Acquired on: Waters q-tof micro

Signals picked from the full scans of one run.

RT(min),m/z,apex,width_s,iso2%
4.45,641.552,4.3e3,3,-
4.45,724.529,5.7e3,2,-
4.45,822.535,4.2e3,3,-
4.45,856.579,2.9e3,7,-
4.45,592.531,2.1e3,1,-
4.45,823.530,1.8e3,4,-
4.45,784.867,5.1e3,2,-
4.45,641.546,3.1e3,2,-
4.45,851.566,1.8e3,2,-
4.45,874.554,1.6e3,5,-
4.46,719.521,1.7e3,3,-
4.46,785.036,1.6e3,2,-
4.46,739.507,2.2e3,4,-
4.46,550.494,1.9e3,1,-
4.47,691.508,1.1e4,2,-
4.47,731.602,3.3e3,3,-
4.47,739.517,2.7e3,1,-
4.47,848.545,2.3e3,2,-
4.47,864.565,1.7e3,4,-
4.47,692.498,1.6e3,1,-
4.47,712.487,1.5e3,2,-
4.47,724.558,3.6e3,2,-
4.47,672.493,1.8e3,2,-
4.47,863.566,1.6e3,2,-
4.47,868.659,1.4e3,1,-
4.48,789.547,5.8e3,2,-
4.48,613.553,2.4e3,2,-
4.48,771.555,1.6e3,1,-
4.48,837.543,4.0e3,5,-
4.48,738.531,5.6e3,1,-
4.48,758.494,2.3e3,3,-
4.48,800.560,1.6e3,3,-
4.48,882.605,1.3e3,3,-
4.49,601.519,8.2e3,4,-
4.49,764.528,6.9e3,6,-
4.49,698.512,4.1e3,3,-
4.49,850.613,1.6e3,2,-
4.51,1141.336,1.4e3,2,-
4.51,747.010,7.1e3,2,-
4.51,784.510,4.3e3,5,-
4.51,739.571,2.8e3,3,-
4.51,844.594,1.9e3,2,-
4.51,745.609,1.6e3,2,-
4.52,506.493,7.8e3,3,-
4.52,776.594,4.0e3,3,-
4.52,730.568,2.9e3,5,-
4.52,728.526,2.0e3,3,-
4.52,753.554,1.7e3,3,-
4.52,524.504,1.6e3,2,-
4.52,756.585,3.2e3,3,-
4.52,840.568,2.9e3,7,-
4.52,778.555,2.3e3,2,-
4.52,591.536,6.6e3,2,-
4.52,625.519,6.0e3,3,-
4.52,782.608,2.0e3,2,-
4.52,609.525,1.9e3,3,-
4.52,617.545,1.8e3,3,-
4.52,862.555,1.7e3,3,-
4.53,627.529,2.5e3,1,-
4.53,830.612,1.8e3,1,-
4.53,730.518,3.0e3,3,-
4.53,736.582,2.2e3,2,-
4.53,843.602,1.4e3,3,-
4.53,806.603,5.7e3,2,-
4.53,626.522,2.7e3,3,-
4.53,824.624,2.1e3,1,-
4.53,813.543,1.8e3,5,-
4.53,736.517,1.5e3,3,-
4.54,804.601,4.9e3,2,-
4.54,754.540,1.0e4,4,-
4.54,804.590,5.7e3,2,-
4.54,842.601,2.6e3,3,-
4.55,807.601,4.0e3,2,-
4.55,938.582,1.9e3,3,-
4.55,806.557,1.1e4,3,-
4.55,768.867,5.7e3,1,-
4.55,769.038,1.4e3,2,-
4.56,932.623,1.1e4,3,19
4.56,824.608,1.4e3,3,-
4.56,937.580,3.2e3,3,-
4.56,831.692,1.9e3,2,-
4.56,782.571,3.0e3,1,-
4.56,809.576,1.9e3,3,-
4.57,538.520,3.4e3,2,-
4.57,812.523,1.9e3,2,-
4.57,756.535,6.5e3,2,-
4.57,730.561,1.7e3,3,-
4.57,900.563,1.4e3,2,-
4.58,848.627,3.8e3,2,-
4.58,731.604,3.0e3,3,-
4.58,882.599,2.3e3,2,-
4.58,577.520,1.9e3,3,-
4.58,900.583,1.7e3,2,-
4.58,848.555,5.1e3,2,24
4.58,911.562,5.1e3,2,-
4.58,844.594,3.8e3,2,16
4.59,540.535,5.9e3,2,-
4.59,872.552,2.4e3,2,-
4.59,748.514,2.2e3,1,-
4.59,603.533,1.6e3,2,-
4.59,797.583,2.2e3,2,-
4.59,341.306,1.7e3,2,-
4.59,764.539,5.4e3,5,-
4.59,628.535,1.9e3,7,-
4.59,791.555,1.8e3,2,-
4.59,798.519,1.4e3,2,-
4.60,772.514,8.4e3,6,-
4.60,814.620,4.0e3,2,-
4.61,387.288,4.6e3,3,-
4.61,635.536,1.7e3,3,-
4.61,874.618,1.7e3,7,-
4.61,510.298,7.3e3,3,-
4.61,814.609,4.2e3,1,-
4.61,738.536,1.9e3,1,-
4.61,868.655,1.4e3,5,-
4.62,388.294,1.5e3,2,-
4.62,390.277,4.4e3,5,-
4.62,849.609,1.6e3,1,-
4.62,773.517,4.5e3,5,-
4.62,704.583,1.9e3,3,-
4.63,809.594,1.5e3,2,-
4.63,844.589,3.7e3,3,-
4.63,648.492,1.7e3,3,-
4.63,627.534,4.5e3,6,-
4.63,912.647,2.3e3,4,-
4.64,807.594,1.1e4,1,-
4.64,678.507,2.7e3,2,-
4.64,790.546,4.8e3,6,-
4.64,601.523,1.6e3,3,-
4.64,849.622,1.5e3,3,-
4.65,839.554,3.9e3,2,-
4.65,613.519,3.6e3,2,-
4.65,816.582,1.9e3,2,-
4.65,764.615,4.0e3,3,-
4.65,521.455,1.7e3,2,-
4.65,556.489,1.4e3,2,-
4.66,781.586,5.1e3,2,-
4.66,563.500,3.6e3,3,-
4.66,874.572,3.2e3,2,-
4.66,696.494,2.5e3,3,-
4.66,822.536,2.3e3,3,-
4.66,533.496,1.9e3,3,-
4.66,738.528,1.6e3,3,-
4.66,765.609,1.6e3,3,-
4.66,875.558,1.5e3,2,-
4.66,285.243,1.5e3,2,-
4.66,703.586,1.5e3,1,-
4.66,563.504,4.2e3,2,-
4.66,665.466,2.2e3,2,-
4.66,614.523,1.6e3,1,-
4.66,849.560,2.3e3,3,-
4.66,796.555,1.3e3,2,-
4.67,886.632,4.6e3,6,21
4.67,589.520,3.3e3,5,-
4.67,708.503,1.9e3,2,-
4.68,757.550,1.0e4,3,-
4.68,722.584,1.8e3,3,-
4.68,818.616,4.7e3,2,-
4.68,311.258,4.2e3,4,-
4.68,802.560,2.4e3,5,-
4.68,338.341,1.6e3,6,-
4.68,709.507,1.4e3,4,-
4.69,839.564,6.1e3,5,-
4.69,791.555,3.0e3,5,-
4.69,884.614,2.8e3,5,-
4.69,816.570,2.7e3,2,-
4.69,850.543,2.0e3,1,-
4.69,748.608,1.7e3,2,-
4.69,859.600,2.9e3,3,-
4.70,579.535,5.0e3,2,-
4.70,708.511,3.3e3,2,-
4.70,547.469,2.1e3,4,-
4.70,703.573,1.7e3,1,-
4.70,908.621,1.6e3,2,-
4.70,522.523,1.6e3,3,-
4.70,890.576,1.3e3,2,-
4.70,846.632,5.8e3,3,-
4.70,732.589,4.9e3,5,-
4.70,799.535,2.6e3,2,24
4.70,891.593,2.6e3,4,-
4.70,826.637,2.2e3,2,-
4.70,850.556,2.1e3,5,-
4.70,721.509,2.1e3,3,-
4.70,722.505,1.9e3,5,-
4.70,784.514,1.7e3,1,-
4.70,862.545,1.6e3,4,-
4.70,102.128,1.4e3,6,-
4.70,631.568,6.2e3,2,-
4.70,848.618,4.1e3,3,-
4.70,842.594,4.0e3,3,-
4.70,611.541,3.5e3,2,-
4.70,685.436,1.7e3,4,-
4.70,885.618,1.7e3,3,-
4.71,716.554,7.8e3,2,-
4.71,774.537,7.1e3,1,-
4.71,790.559,6.5e3,2,-
4.71,764.541,4.8e3,3,-
4.71,733.578,2.3e3,2,-
4.71,797.618,2.1e3,1,-
4.71,731.611,1.5e3,2,-
